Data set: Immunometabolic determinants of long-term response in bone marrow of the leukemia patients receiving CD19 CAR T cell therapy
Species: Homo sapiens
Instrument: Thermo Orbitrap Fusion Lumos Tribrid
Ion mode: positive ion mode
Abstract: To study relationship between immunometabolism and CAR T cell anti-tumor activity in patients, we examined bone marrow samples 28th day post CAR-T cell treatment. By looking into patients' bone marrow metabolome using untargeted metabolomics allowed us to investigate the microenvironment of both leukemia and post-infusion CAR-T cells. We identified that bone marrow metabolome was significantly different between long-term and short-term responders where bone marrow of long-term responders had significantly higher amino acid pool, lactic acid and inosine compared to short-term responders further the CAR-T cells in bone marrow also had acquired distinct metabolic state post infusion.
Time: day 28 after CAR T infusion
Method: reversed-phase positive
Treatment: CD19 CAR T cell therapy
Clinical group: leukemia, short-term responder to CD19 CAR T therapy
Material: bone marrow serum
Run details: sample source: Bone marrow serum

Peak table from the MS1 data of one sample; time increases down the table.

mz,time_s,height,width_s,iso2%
537.1493,671,1.6e6,2,-
777.5398,671,1.4e6,7,-
519.1390,671,1.4e6,2,-
724.5038,671,1.2e6,4,-
436.3998,671,1.2e6,7,-
725.5093,671,1.1e6,7,-
774.5362,671,1.1e6,10,-
792.1487,671,1.1e6,3,-
779.5366,671,9.8e5,3,-
784.5430,671,7.8e5,5,-
369.1889,671,7.8e5,36,-
460.2543,671,7.4e5,7,-
502.3010,671,7.4e5,7,-
133.1011,671,7.2e5,4,-
771.7347,671,7.2e5,3,-
562.1479,671,6.9e5,3,-
178.2879,671,4.6e6,4,-
265.2526,671,3.0e6,5,-
338.1575,671,2.9e6,3,-
414.2180,671,2.3e6,3,-
396.1994,671,1.8e6,5,-
379.2825,671,1.8e6,2,-
339.2893,671,1.7e6,3,-
613.4440,671,1.7e6,5,-
413.2187,671,1.7e6,2,-
786.3467,671,9.7e5,6,-
183.1017,671,9.1e5,74,-
437.2148,671,8.2e5,3,-
707.0958,671,7.9e5,4,-
543.4026,671,7.5e5,5,-
155.1067,671,7.4e5,10,-
364.3423,671,7.4e5,4,-
731.5055,671,7.1e5,6,-
186.9811,672,4.8e6,102,-
792.5514,672,1.9e6,25,-
785.9454,672,1.7e6,5,-
112.5195,672,1.6e6,4,-
727.7088,672,1.5e6,9,-
253.1047,672,1.3e6,6,-
537.4139,672,1.2e6,3,-
756.7267,672,1.2e6,5,-
844.5832,672,1.1e6,5,-
753.5224,672,1.1e6,10,-
729.0053,672,8.7e5,7,-
409.2207,672,8.4e5,3,-
731.5420,672,7.9e5,8,-
143.9590,672,2.4e6,97,-
739.1170,672,1.3e6,9,-
689.4861,672,1.1e6,12,-
744.5163,672,7.8e5,5,-
514.2411,673,3.7e6,3,-
748.3225,673,1.7e6,3,-
727.5068,673,1.7e6,7,-
108.5175,673,1.3e6,32,-
274.1649,673,1.3e6,27,-
535.2522,673,1.2e6,4,-
718.9036,673,1.0e6,5,-
680.4785,673,9.1e5,16,-
739.5148,673,9.0e5,11,-
484.2548,673,8.8e5,31,-
799.0586,673,8.6e5,10,-
832.7731,673,7.4e5,5,-
503.4096,673,3.2e6,3,-
504.2653,673,3.0e6,3,-
539.4306,673,2.5e6,5,-
503.2670,673,2.1e6,2,-
736.5142,673,1.8e6,13,-
447.3468,673,1.6e6,3,-
777.1407,673,1.5e6,12,-
748.1215,673,1.5e6,6,-
773.5414,673,1.5e6,12,-
680.6786,673,1.4e6,6,-
112.5195,673,1.4e6,5,-
853.5900,673,1.3e6,11,-
747.9215,673,1.3e6,10,-
794.9521,673,1.3e6,11,-
815.5674,673,1.1e6,10,-
748.5214,673,1.1e6,6,-
795.1524,673,1.0e6,12,-
660.4644,673,9.7e5,10,-
116.9719,673,9.6e5,64,-
765.9331,673,9.5e5,3,-
835.3323,673,9.5e5,10,-
745.1180,673,8.9e5,3,-
101.0112,673,8.6e5,13,-
188.9786,673,8.5e5,71,-
701.2920,673,7.8e5,10,-
596.3491,674,2.5e6,5,-
556.4574,674,1.3e6,7,-
794.7519,674,1.1e6,7,-
710.0991,674,8.2e5,5,-
756.9273,675,1.3e6,10,-
226.1804,675,1.2e6,10,-
850.5848,675,8.5e5,6,-
589.4451,675,8.0e5,8,-
747.5272,675,7.1e5,4,-
583.4145,675,1.8e6,2,-
525.3080,675,1.7e6,3,-
209.1536,675,9.5e5,10,-
560.4155,675,7.7e5,4,-
